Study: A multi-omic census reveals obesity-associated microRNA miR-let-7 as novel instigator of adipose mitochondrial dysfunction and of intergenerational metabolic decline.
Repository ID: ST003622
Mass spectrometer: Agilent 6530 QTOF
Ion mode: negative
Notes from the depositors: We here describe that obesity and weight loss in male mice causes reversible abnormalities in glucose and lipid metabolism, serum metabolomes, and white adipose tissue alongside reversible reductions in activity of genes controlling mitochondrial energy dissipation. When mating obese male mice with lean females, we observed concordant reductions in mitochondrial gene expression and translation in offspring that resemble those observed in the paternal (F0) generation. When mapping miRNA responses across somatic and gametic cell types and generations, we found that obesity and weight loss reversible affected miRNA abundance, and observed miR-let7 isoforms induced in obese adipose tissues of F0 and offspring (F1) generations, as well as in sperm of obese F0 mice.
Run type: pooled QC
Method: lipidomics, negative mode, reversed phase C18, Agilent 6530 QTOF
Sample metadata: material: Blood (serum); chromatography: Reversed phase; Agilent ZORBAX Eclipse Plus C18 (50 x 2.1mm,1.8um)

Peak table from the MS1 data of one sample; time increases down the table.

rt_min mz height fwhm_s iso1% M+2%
3.08 277.189 2.2e3 17 - -
3.08 306.029 2.1e3 101 - -
3.08 819.521 1.4e3 5 52 -
3.08 171.098 1.1e3 5 - -
3.08 385.232 1.1e3 2 - -
3.09 242.179 1.6e3 6 - -
3.09 209.007 1.3e3 56 - -
3.09 551.257 1.2e3 3 - -
3.10 509.332 2.9e3 5 - -
3.10 551.032 2.0e3 8 - -
3.10 423.149 1.7e3 5 - -
3.10 138.021 1.4e3 7 - -
3.10 393.276 1.3e3 3 - -
3.10 510.344 1.1e3 4 - -
3.11 373.015 1.4e3 2 - -
3.11 203.028 1.1e3 6 - -
3.12 633.036 1.5e3 5 - -
3.12 763.537 1.3e3 3 - -
3.12 101.936 1.2e3 8 - -
3.12 418.327 1.1e3 6 - -
3.12 195.995 1.1e3 29 - -
3.13 113.074 2.8e3 22 - -
3.13 499.177 2.7e3 5 - -
3.13 239.091 2.0e3 7 - -
3.13 620.452 1.8e3 6 - -
3.13 759.495 1.6e3 5 62 -
3.13 293.244 1.5e3 5 - -
3.13 655.422 1.3e3 11 - -
3.14 181.070 1.3e3 6 - -
3.14 835.519 1.2e3 8 60 -
3.14 619.390 1.2e3 4 - -
3.14 373.020 1.1e3 3 - -
3.15 217.124 2.1e3 9 - -
3.15 151.001 1.6e3 27 - -
3.15 397.234 1.5e3 8 - -
3.15 538.998 1.2e3 8 - -
3.15 297.245 1.1e3 18 - -
3.15 155.002 1.5e3 3 - -
3.15 319.233 1.3e3 15 - -
3.16 493.256 1.8e3 7 40 -
3.17 546.420 2.4e3 7 38 -
3.17 576.431 1.8e3 6 43 -
3.17 425.259 1.1e3 11 - -
3.18 715.480 2.0e3 9 - -
3.18 633.485 2.0e3 4 57 -
3.19 776.546 1.8e3 5 - -
3.19 219.008 1.1e3 11 - -
3.20 559.470 2.4e3 7 49 -
3.20 505.270 2.2e3 7 - -
3.20 602.452 1.7e3 6 - -
3.20 780.544 3.3e3 5 64 27
3.20 495.370 3.2e3 7 31 -
3.20 1135.730 2.3e3 5 68 32
3.20 422.135 1.8e3 10 - -
3.20 375.179 1.4e3 10 - -
3.20 625.239 1.2e3 6 - -
3.20 345.264 1.2e3 9 - -
3.20 1275.964 1.1e3 3 79 -
3.20 463.221 1.1e3 4 - -
3.21 1047.711 3.2e3 4 70 25
3.21 1202.250 3.2e3 6 45 -
3.21 1129.714 2.9e3 4 65 32
3.21 965.709 2.7e3 4 76 -
3.21 683.464 2.7e3 5 50 -
3.21 421.215 2.6e3 7 - -
3.21 448.235 2.5e3 6 31 -
3.21 601.458 1.9e3 4 - -
3.21 765.469 1.8e3 4 - -
3.21 775.497 1.4e3 7 - -
3.21 424.266 1.3e3 3 - -
3.21 692.271 1.3e3 8 - -
3.21 1351.946 1.3e3 4 81 -
3.21 721.461 1.1e3 5 - -
3.21 644.364 1.1e3 5 - -
3.22 377.240 2.9e3 6 - -
3.22 543.236 2.7e3 5 27 -
3.22 475.266 2.7e3 6 33 -
3.22 557.270 2.3e3 5 30 -
3.22 581.231 2.2e3 7 - -
3.22 448.242 2.1e3 6 - -
3.22 670.483 1.8e3 5 - -
3.22 727.493 1.7e3 4 53 -
3.22 1211.715 1.6e3 4 70 -
3.22 253.034 1.5e3 38 - -
3.22 1193.957 1.5e3 4 92 -
3.22 443.248 1.3e3 4 - -
3.22 901.473 1.3e3 2 - -
3.22 335.035 1.2e3 7 - -
3.23 989.485 2.0e3 6 55 -
3.23 461.361 1.8e3 6 - -
3.23 394.268 1.6e3 7 - -
3.23 503.215 1.6e3 6 - -
3.23 585.221 1.2e3 5 - -
3.23 1217.732 1.1e3 5 74 -
3.23 679.235 1.1e3 8 - -
3.23 457.212 1.1e3 4 - -
3.24 609.481 1.8e3 5 43 -
3.24 1071.484 1.3e3 7 - -
3.24 388.258 1.1e3 4 - -
3.25 431.238 2.2e3 7 - -
3.25 597.387 2.0e3 8 47 -
3.25 513.245 1.9e3 8 - -
3.25 805.987 1.6e3 47 - -
3.25 995.503 1.6e3 8 59 -
3.25 225.009 1.6e3 9 - -
3.25 849.253 1.5e3 11 47 -
3.26 276.995 3.0e3 101 - -
3.26 647.419 2.0e3 8 41 -
3.26 773.267 1.5e3 9 48 -
3.26 806.554 1.1e3 4 - -
3.27 767.250 2.2e3 9 - -
3.27 791.491 1.3e3 9 - -
3.27 352.212 1.1e3 7 - -
3.28 203.033 1.3e3 10 - -
3.29 254.223 2.0e3 19 - -
3.29 311.170 1.2e3 3 - -
3.29 325.186 1.1e3 42 - -
3.30 155.004 1.6e3 12 - -
3.30 138.025 1.4e3 9 - -
3.30 437.270 1.6e3 4 - -
3.31 634.470 2.3e3 7 - -
3.31 536.387 1.2e3 6 - -
3.32 277.188 1.9e3 12 - -
3.32 181.073 1.4e3 22 - -
3.32 338.238 1.4e3 25 - -
3.33 544.386 2.4e3 5 43 -
3.33 101.006 1.6e3 4 - -
3.33 311.175 1.3e3 7 - -
3.33 455.014 1.2e3 16 - -
3.35 607.424 2.8e3 5 47 -
3.35 632.450 1.1e3 8 - -
3.35 592.447 2.1e3 22 - -
3.35 731.472 1.8e3 6 59 32
3.35 790.563 1.7e3 4 60 -
3.36 300.012 1.1e3 9 - -
3.37 495.271 1.7e3 4 - -
3.37 433.260 1.2e3 5 - -
3.37 417.041 1.1e3 8 - -
3.38 672.451 1.9e3 8 47 -
3.38 642.438 1.8e3 7 53 -
3.38 423.152 1.5e3 23 - -
3.38 433.252 1.5e3 8 - -
3.38 197.056 1.4e3 2 - -
3.38 181.069 1.2e3 3 - -
3.39 671.454 2.0e3 6 - -
3.39 333.275 1.9e3 5 - -
3.39 747.472 1.5e3 8 56 -
3.39 335.036 1.2e3 13 - -
3.39 158.939 1.2e3 5 - -
3.40 225.007 1.7e3 9 - -
3.40 747.465 1.5e3 10 58 -
3.42 456.998 1.3e3 16 - -
3.43 614.447 1.4e3 8 - -
3.43 221.008 1.1e3 4 - -
3.43 255.361 1.1e3 5 - -
3.44 686.464 2.8e3 8 56 -
3.44 638.441 2.6e3 6 45 -
3.44 553.361 1.1e3 9 - -
3.45 446.211 2.6e3 9 - -
3.45 471.273 1.6e3 4 - -
3.45 373.020 1.3e3 5 - -
3.45 475.214 1.1e3 14 - -
3.46 719.149 1.7e3 3 48 74
3.46 1002.524 1.5e3 8 67 -
3.46 311.171 1.1e3 14 - -
3.47 225.063 3.0e3 4 - -
3.48 239.094 3.0e3 11 - -
3.48 113.074 2.8e3 15 - -
3.48 983.011 1.5e3 38 - -
3.49 253.038 1.2e3 5 - -
3.49 160.977 1.1e3 24 - -
3.50 155.007 1.6e3 8 - -
3.50 684.889 1.4e3 6 78 -
3.51 703.446 1.6e3 11 - -
3.51 621.440 1.2e3 6 56 -
3.51 664.455 1.2e3 7 - -
3.53 300.017 1.2e3 4 - -
3.53 417.321 1.2e3 23 - -
3.54 738.459 1.5e3 8 - -
3.54 377.268 1.5e3 6 - -
3.54 1372.783 1.3e3 5 - -
3.54 641.413 1.1e3 11 - -
3.54 227.205 2.0e3 7 - -
3.54 659.432 1.8e3 10 - -
3.54 121.036 1.6e3 16 - -
3.54 283.036 1.3e3 4 - -
3.54 848.564 1.2e3 10 - -
3.55 627.426 2.0e3 6 - -
3.55 233.031 1.7e3 25 - -
3.55 710.429 1.3e3 6 44 -
3.55 598.455 1.1e3 6 - -
3.56 415.312 1.3e3 6 - -
3.56 171.102 1.2e3 2 - -
3.56 234.979 1.1e3 61 - -
3.57 628.454 1.6e3 11 - -
3.57 639.417 1.4e3 7 51 -
3.58 849.570 1.6e3 7 46 -
3.59 305.218 1.6e3 4 - -
3.59 223.141 1.3e3 5 - -
3.59 648.483 1.2e3 5 - -
